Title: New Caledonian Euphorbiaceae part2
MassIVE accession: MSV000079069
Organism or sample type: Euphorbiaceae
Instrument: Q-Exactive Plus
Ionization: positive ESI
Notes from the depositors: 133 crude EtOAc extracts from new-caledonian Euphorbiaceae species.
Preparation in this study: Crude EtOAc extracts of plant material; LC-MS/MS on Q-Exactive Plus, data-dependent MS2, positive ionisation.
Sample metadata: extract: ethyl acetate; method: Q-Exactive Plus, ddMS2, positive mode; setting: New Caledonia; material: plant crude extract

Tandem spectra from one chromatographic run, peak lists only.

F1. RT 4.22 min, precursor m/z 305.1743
57.034:999 175.075:829 109.065:712 135.080:705 95.049:608 151.075:553 81.070:543 305.172:541 161.059:513 287.163:472 93.070:451 79.055:417 107.086:363 67.055:357

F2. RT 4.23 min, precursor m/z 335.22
133.101:999 119.086:719 105.070:680 275.201:614 81.070:468 91.055:423 95.086:380 93.070:355 147.117:352 67.055:290 131.086:272 107.086:267 145.101:265 69.070:261

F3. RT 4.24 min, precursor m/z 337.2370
111.081:999 277.216:943 165.128:853 81.070:812 133.101:797 83.086:786 147.117:765 67.055:722 95.086:666 93.070:581 105.070:508 121.101:491 79.055:489 107.086:488

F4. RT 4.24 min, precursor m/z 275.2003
133.101:999 119.086:943 105.070:929 81.070:828 93.070:725 275.200:696 147.117:674 91.055:606 107.086:548 67.055:519 95.086:514 79.055:416 121.101:395 69.071:362

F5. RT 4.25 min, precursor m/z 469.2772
469.277:999 409.256:942 269.136:526 410.258:144 295.151:142 391.243:137 283.152:98 353.229:93 270.139:30 269.162:29 392.254:18 309.167:17 109.101:16 202.968:15

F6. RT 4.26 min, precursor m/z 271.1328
271.133:999 173.096:321 159.080:191 187.075:163 225.127:141 109.101:140 67.055:111 253.122:109 211.075:109 215.070:109 147.080:104 183.081:99 189.055:83 95.086:81

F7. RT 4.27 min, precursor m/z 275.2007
275.201:999 133.101:872 119.086:800 105.070:769 147.117:653 91.055:556 81.070:447 145.101:333 93.070:328 107.086:328 95.086:276 159.117:267 131.086:265 67.055:240

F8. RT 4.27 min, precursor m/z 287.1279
241.122:999 199.112:956 213.127:566 287.130:379 227.107:296 183.080:236 195.117:221 171.117:217 169.101:196 181.101:194 185.096:174 259.133:172 185.132:167 199.076:164

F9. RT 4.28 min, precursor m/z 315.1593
213.091:999 255.138:730 273.149:221 297.149:205 199.075:156 283.133:90 214.094:78 185.096:73 256.141:63 300.062:60 187.076:47 171.080:45 212.083:39 227.142:37

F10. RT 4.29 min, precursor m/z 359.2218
299.200:999 105.070:527 169.101:437 253.195:369 157.101:361 281.190:347 213.128:322 211.112:303 197.132:291 107.086:273 147.081:271 185.132:255 159.116:243 121.102:241

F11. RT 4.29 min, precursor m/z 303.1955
303.195:999 149.060:150 199.112:106 121.102:49 175.112:38 189.091:26 149.096:15 215.143:15 243.137:14 267.174:14 187.111:13 201.092:13 225.128:12 175.076:12

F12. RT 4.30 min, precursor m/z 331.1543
271.133:999 189.055:305 133.101:283 253.122:210 201.091:207 299.126:180 229.087:159 211.075:134 243.138:134 83.086:112 161.059:111 225.127:110 331.152:107 107.086:103
